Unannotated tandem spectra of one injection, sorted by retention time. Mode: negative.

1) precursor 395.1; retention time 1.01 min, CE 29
# mass|I
152.8|70
241.0|94
242.0|9
351.0|100
352.1|12
377.1|7

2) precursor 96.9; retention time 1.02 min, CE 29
# mass|I
52.7|2
96.6|100

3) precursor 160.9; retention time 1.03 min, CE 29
# mass|I
116.7|100
130.9|5

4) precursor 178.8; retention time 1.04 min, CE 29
# mass|I
134.8|100
142.9|7
160.8|16

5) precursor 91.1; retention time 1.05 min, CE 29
# mass|I
73.0|100

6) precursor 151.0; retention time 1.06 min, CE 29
# mass|I
99.8|4
132.8|1
151.0|100

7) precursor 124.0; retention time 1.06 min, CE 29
# mass|I
61.7|100
79.0|12
79.7|74
104.7|4
123.7|15

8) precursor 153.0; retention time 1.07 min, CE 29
# mass|I
50.7|20
51.8|43
99.9|11
100.7|8
133.0|2
134.0|3
153.0|100

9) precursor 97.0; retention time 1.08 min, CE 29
# mass|I
52.7|4
96.7|100

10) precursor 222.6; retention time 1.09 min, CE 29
# mass|I
160.9|8
178.1|19
178.8|100
203.8|8
204.9|11
209.0|6
222.3|7

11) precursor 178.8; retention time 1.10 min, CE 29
# mass|I
88.8|6
118.8|7
134.7|100
142.9|8
160.8|20

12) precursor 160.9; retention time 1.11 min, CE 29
# mass|I
100.9|5
116.9|100
130.9|5
133.0|4
161.0|5

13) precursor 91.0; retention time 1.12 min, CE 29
# mass|I
72.0|1
88.9|1
90.7|100

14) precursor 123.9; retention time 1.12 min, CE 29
# mass|I
61.8|100
79.6|83
104.9|6
123.9|14

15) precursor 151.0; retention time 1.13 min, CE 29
# mass|I
88.8|4
98.8|4
99.7|13
106.8|4
118.8|4
121.9|4
132.2|3
133.0|10
136.0|2
150.9|100

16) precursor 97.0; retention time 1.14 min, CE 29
# mass|I
52.7|3
96.7|100

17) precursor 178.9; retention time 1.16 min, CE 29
# mass|I
88.8|8
118.9|9
134.7|100
142.8|11
161.0|23

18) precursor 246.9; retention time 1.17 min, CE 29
# mass|I
160.8|33
203.0|100

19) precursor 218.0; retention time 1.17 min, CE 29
# mass|I
120.9|100

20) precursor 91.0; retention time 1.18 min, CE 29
# mass|I
71.9|1
90.7|100

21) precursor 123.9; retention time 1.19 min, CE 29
# mass|I
61.8|100
79.6|78
123.8|17

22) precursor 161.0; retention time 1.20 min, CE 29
# mass|I
100.9|6
116.7|100
130.9|10
132.8|5
161.1|5

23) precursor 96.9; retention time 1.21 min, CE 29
# mass|I
52.6|3
96.7|100

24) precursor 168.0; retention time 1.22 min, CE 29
# mass|I
123.8|100
147.9|78

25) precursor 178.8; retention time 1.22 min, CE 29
# mass|I
88.7|8
92.8|8
118.7|13
134.7|100
135.8|5
142.9|10
160.9|21
162.9|55

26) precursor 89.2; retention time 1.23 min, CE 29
# mass|I
70.9|100
76.0|9

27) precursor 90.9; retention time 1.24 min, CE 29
# mass|I
71.9|1
73.0|1
89.0|1
90.8|100

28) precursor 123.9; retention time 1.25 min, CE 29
# mass|I
61.7|100
79.0|11
79.7|64
123.8|11

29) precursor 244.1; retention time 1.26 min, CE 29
# mass|I
95.8|41
109.9|4
117.9|63
119.0|4
161.9|6
163.9|61
164.9|5
197.9|8
225.8|100
227.0|10

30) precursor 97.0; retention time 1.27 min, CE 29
# mass|I
52.7|4
96.6|100

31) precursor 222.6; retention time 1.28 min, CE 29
# mass|I
160.8|4
178.7|100
204.9|9
223.0|10

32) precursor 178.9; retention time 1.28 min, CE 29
# mass|I
88.8|8
119.0|9
134.8|100
142.8|10
160.8|24

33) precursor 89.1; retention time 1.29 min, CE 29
# mass|I
87.8|12
88.7|100

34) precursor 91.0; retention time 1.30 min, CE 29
# mass|I
60.0|1
71.0|1
75.9|1
77.0|1
90.7|100

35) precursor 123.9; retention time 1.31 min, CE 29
# mass|I
61.7|100
79.5|69
123.9|12

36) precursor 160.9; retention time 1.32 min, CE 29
# mass|I
100.9|6
116.6|100
131.0|8
132.8|7
160.9|5

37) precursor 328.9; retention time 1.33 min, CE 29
# mass|I
285.1|100

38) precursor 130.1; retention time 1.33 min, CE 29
# mass|I
129.1|7
129.8|100

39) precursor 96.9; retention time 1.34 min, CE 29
# mass|I
52.8|3
96.7|100

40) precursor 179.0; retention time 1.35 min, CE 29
# mass|I
86.7|5
88.9|12
112.8|4
116.9|4
118.8|9
131.0|6
134.8|100
142.9|16
160.9|38

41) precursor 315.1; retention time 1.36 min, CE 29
# mass|I
107.8|5
108.8|8
151.0|7
151.9|24
152.9|100
162.9|7
165.0|14
224.9|8

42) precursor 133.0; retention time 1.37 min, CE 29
# mass|I
132.9|100

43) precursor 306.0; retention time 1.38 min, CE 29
# mass|I
132.9|100
133.9|14
189.9|69
228.9|15
235.0|13
245.1|48
281.0|68
287.1|64
288.4|42
289.3|22

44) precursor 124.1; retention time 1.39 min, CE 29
# mass|I
61.7|100
79.1|16
79.7|47
123.8|24

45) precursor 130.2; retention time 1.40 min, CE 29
# mass|I
129.8|100

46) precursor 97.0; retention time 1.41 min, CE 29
# mass|I
52.7|3
96.7|100

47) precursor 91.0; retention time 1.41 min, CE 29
# mass|I
71.9|1
75.1|1
90.8|100

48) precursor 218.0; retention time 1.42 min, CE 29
# mass|I
87.7|100
145.8|6

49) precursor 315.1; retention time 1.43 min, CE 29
# mass|I
109.0|4
152.8|100
153.8|6

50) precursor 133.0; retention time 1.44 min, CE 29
# mass|I
114.9|1
132.9|100

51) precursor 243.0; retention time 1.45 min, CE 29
# mass|I
96.9|7
162.9|91
163.9|6
170.9|100
172.0|6

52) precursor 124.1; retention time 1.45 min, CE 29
# mass|I
61.8|100
79.2|30
79.8|59
105.0|5
123.8|19

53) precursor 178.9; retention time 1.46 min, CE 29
# mass|I
86.8|5
88.9|18
118.7|17
131.0|4
132.9|40
134.8|100
142.8|27
149.0|6
158.8|6
160.9|60

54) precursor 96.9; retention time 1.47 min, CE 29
# mass|I
52.8|2
96.7|100

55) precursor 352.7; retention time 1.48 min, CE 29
# mass|I
309.0|100

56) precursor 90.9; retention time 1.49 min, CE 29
# mass|I
77.0|1
90.7|100

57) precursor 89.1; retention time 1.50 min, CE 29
# mass|I
87.9|14
88.8|100

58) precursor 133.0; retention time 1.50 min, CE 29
# mass|I
114.9|1
133.0|100

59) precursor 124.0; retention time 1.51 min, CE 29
# mass|I
61.8|100
79.2|19
79.8|59
104.7|6
123.8|16

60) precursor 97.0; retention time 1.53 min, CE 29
# mass|I
52.7|3
96.7|100

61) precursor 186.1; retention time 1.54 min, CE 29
# mass|I
91.8|31
121.8|21
123.8|51
124.8|44
140.8|33
146.9|38
147.9|45
165.8|39
166.9|100
168.0|63

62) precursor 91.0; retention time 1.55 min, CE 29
# mass|I
73.9|1
77.0|1
90.7|100

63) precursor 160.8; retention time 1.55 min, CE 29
# mass|I
88.6|4
100.9|9
112.9|4
116.7|100
130.8|9
132.7|13
160.9|6

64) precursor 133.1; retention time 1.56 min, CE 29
# mass|I
114.9|1
132.9|100

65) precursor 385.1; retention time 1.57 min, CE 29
# mass|I
223.0|100

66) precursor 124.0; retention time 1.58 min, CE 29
# mass|I
61.6|100
79.0|16
79.7|64
104.8|6
123.7|21

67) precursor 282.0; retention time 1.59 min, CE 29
# mass|I
149.9|100
151.0|5

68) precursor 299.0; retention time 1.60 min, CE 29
# mass|I
136.7|100

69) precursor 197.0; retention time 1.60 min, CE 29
# mass|I
61.8|100

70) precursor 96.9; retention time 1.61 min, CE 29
# mass|I
52.7|3
96.6|100

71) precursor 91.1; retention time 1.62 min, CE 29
# mass|I
76.9|1
88.9|1
90.8|100

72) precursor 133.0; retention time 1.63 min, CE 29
# mass|I
114.9|2
132.9|100

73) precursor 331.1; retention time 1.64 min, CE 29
# mass|I
124.9|19
167.1|20
167.8|57
168.9|29
181.0|5
210.9|8
287.0|4
313.0|100
314.0|16

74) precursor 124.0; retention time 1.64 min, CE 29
# mass|I
61.8|100
79.3|42
79.9|45
104.9|9
123.8|16

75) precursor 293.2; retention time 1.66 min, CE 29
# mass|I
100.8|6
112.8|6
130.9|100
132.0|6
173.0|8

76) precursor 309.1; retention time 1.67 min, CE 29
# mass|I
161.0|25
205.0|100
223.1|6
249.0|36
265.1|21

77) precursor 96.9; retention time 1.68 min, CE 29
# mass|I
52.8|3
96.7|100

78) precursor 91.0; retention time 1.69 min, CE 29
# mass|I
60.0|1
90.7|100

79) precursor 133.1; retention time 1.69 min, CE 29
# mass|I
114.8|2
132.8|100

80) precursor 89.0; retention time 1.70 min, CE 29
# mass|I
75.9|1
88.8|100

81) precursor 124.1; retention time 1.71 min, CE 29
# mass|I
61.7|100
79.1|17
79.7|65
104.8|6
123.9|14

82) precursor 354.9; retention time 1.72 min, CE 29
# mass|I
311.2|100

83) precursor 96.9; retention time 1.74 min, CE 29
# mass|I
52.6|3
96.6|100

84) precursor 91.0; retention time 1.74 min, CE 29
# mass|I
89.9|13
90.8|100

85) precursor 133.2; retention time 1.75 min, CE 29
# mass|I
114.9|3
132.8|100

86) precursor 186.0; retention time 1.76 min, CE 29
# mass|I
91.8|18
92.7|19
123.9|28
125.0|53
141.0|33
147.0|42
147.8|39
166.0|29
166.9|100
167.9|46

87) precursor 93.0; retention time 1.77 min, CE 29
# mass|I
62.0|1
73.6|1
92.7|100

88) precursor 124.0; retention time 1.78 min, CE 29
# mass|I
61.7|100
79.6|78
104.7|8
123.8|19

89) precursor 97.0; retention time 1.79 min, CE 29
# mass|I
52.7|3
96.7|100

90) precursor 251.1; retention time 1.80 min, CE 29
# mass|I
100.8|10
112.8|6
159.0|5
160.8|100

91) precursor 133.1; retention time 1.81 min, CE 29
# mass|I
114.9|2
132.8|100

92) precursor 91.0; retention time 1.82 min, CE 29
# mass|I
58.9|1
90.7|100

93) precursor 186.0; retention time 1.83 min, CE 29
# mass|I
91.9|21
92.8|22
123.9|40
125.0|37
140.9|51
147.0|45
148.0|42
165.9|33
167.0|100
167.9|49

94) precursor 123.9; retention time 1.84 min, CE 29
# mass|I
61.7|100
79.1|14
79.7|66
105.0|7
123.9|12

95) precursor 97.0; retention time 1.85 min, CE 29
# mass|I
52.7|3
96.8|100

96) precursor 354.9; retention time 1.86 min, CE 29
# mass|I
311.1|100

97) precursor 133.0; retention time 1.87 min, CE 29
# mass|I
114.8|3
132.8|100

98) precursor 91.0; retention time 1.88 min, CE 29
# mass|I
71.9|1
89.1|2
90.8|100

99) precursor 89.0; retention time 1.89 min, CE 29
# mass|I
58.9|1
88.8|100

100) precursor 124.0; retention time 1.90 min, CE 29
# mass|I
61.7|100
78.7|4
79.7|69
104.9|6
123.9|20

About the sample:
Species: Nicotiana tabacum
Run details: strain: White Burley; method: LC-MS negative ion mode, Thermo LTQ; material: leaf
Project: M-CMV infected Nicotiana tabacum
